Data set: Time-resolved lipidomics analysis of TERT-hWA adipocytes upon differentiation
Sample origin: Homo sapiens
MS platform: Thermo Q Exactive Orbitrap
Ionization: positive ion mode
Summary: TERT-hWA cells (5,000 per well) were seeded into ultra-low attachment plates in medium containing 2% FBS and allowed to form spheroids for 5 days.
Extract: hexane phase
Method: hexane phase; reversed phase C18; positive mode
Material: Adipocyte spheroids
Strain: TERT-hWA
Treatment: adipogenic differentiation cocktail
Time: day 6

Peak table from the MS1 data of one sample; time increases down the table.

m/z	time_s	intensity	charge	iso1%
420.2603	411	4.1e4	-	-
320.2437	411	3.4e4	-	-
336.2021	411	3.2e4	-	-
385.1544	411	2.9e4	-	-
360.3241	413	1.6e5	-	-
352.2334	413	4.2e4	-	-
845.5910	413	3.8e4	-	-
406.2442	413	3.7e4	-	-
260.1498	413	3.4e4	-	-
278.2694	413	3.3e4	-	-
339.1416	413	2.9e4	-	-
436.8709	416	1.5e5	-	-
517.3320	416	1.3e5	-	-
326.3421	416	1.2e5	-	-
509.3252	416	5.8e4	-	-
268.1547	416	4.5e4	-	-
295.2269	416	4.3e4	-	-
271.1534	416	2.6e4	-	-
595.3765	419	8.0e4	-	-
392.2653	419	3.2e4	-	-
288.9555	419	3.0e4	-	-
385.8733	419	2.9e4	-	-
340.9310	419	2.8e4	-	-
516.4268	421	1.5e5	1	42
464.4317	421	1.3e5	-	-
689.4980	421	3.3e4	-	-
292.2123	421	3.2e4	-	-
869.3735	424	2.4e5	-	-
488.3953	424	1.9e5	1	28
493.3507	424	1.6e5	1	29
276.1194	424	5.0e4	-	-
336.2383	424	4.0e4	-	-
580.2288	427	1.7e5	1	44
371.1014	427	5.0e4	-	-
300.1810	427	4.2e4	-	-
307.8571	427	3.1e4	-	-
330.2640	427	3.0e4	-	-
259.2055	427	2.8e4	-	-
804.2649	429	1.1e5	-	-
445.3317	429	1.1e5	-	-
467.3140	429	9.2e4	-	-
448.4003	429	5.3e4	-	-
759.5023	429	3.5e4	-	-
399.1784	429	3.4e4	-	-
567.8924	429	3.3e4	-	-
368.8830	432	2.0e5	-	-
541.2959	432	8.0e4	-	-
470.8124	432	6.7e4	-	-
288.2173	432	5.4e4	-	-
563.2785	432	5.2e4	-	-
340.3577	432	5.1e4	-	-
348.2386	432	3.4e4	-	-
687.4155	435	1.6e5	-	-
420.4053	435	1.5e5	-	-
630.8053	435	6.9e4	-	-
393.2883	435	5.6e4	-	-
373.1397	435	5.3e4	-	-
367.2271	437	2.6e5	1	27
1159.6864	437	1.5e5	1	68
566.4216	437	1.3e5	-	-
1138.7565	437	9.2e4	-	-
564.3676	437	7.0e4	-	-
538.8003	437	5.3e4	-	-
411.1725	437	3.9e4	-	-
404.2647	437	3.6e4	-	-
294.2642	437	2.9e4	-	-
432.3264	440	1.1e5	-	-
511.3592	440	9.9e4	-	-
580.4581	440	5.2e4	-	-
360.2383	440	3.7e4	-	-
300.2537	440	3.4e4	-	-
550.4740	440	3.4e4	-	-
901.6526	443	5.0e4	-	-
887.6381	443	4.9e4	-	-
536.1663	443	4.7e4	-	-
505.4005	443	4.6e4	-	-
747.4823	443	4.0e4	-	-
702.5371	443	3.1e4	-	-
327.3818	443	2.9e4	-	-
534.3949	445	1.1e5	1	54
534.4168	445	6.7e4	-	-
549.3365	445	6.4e4	-	-
359.2543	445	5.7e4	-	-
674.7752	445	5.4e4	-	-
326.2539	445	4.4e4	-	-
510.3562	448	2.8e5	-	-
366.3733	448	2.3e5	-	-
447.3151	448	1.4e5	1	27
931.6435	448	1.4e5	1	62
694.4599	448	1.3e5	-	-
492.3679	448	1.2e5	-	-
469.3021	448	7.3e4	-	-
289.1799	448	6.9e4	-	-
537.3180	448	6.8e4	-	-
349.2375	448	4.1e4	-	-
376.3788	450	1.2e5	-	-
447.3218	450	1.0e5	-	-
672.7783	450	5.1e4	-	-
404.4102	450	4.5e4	-	-
310.9132	450	3.6e4	-	-
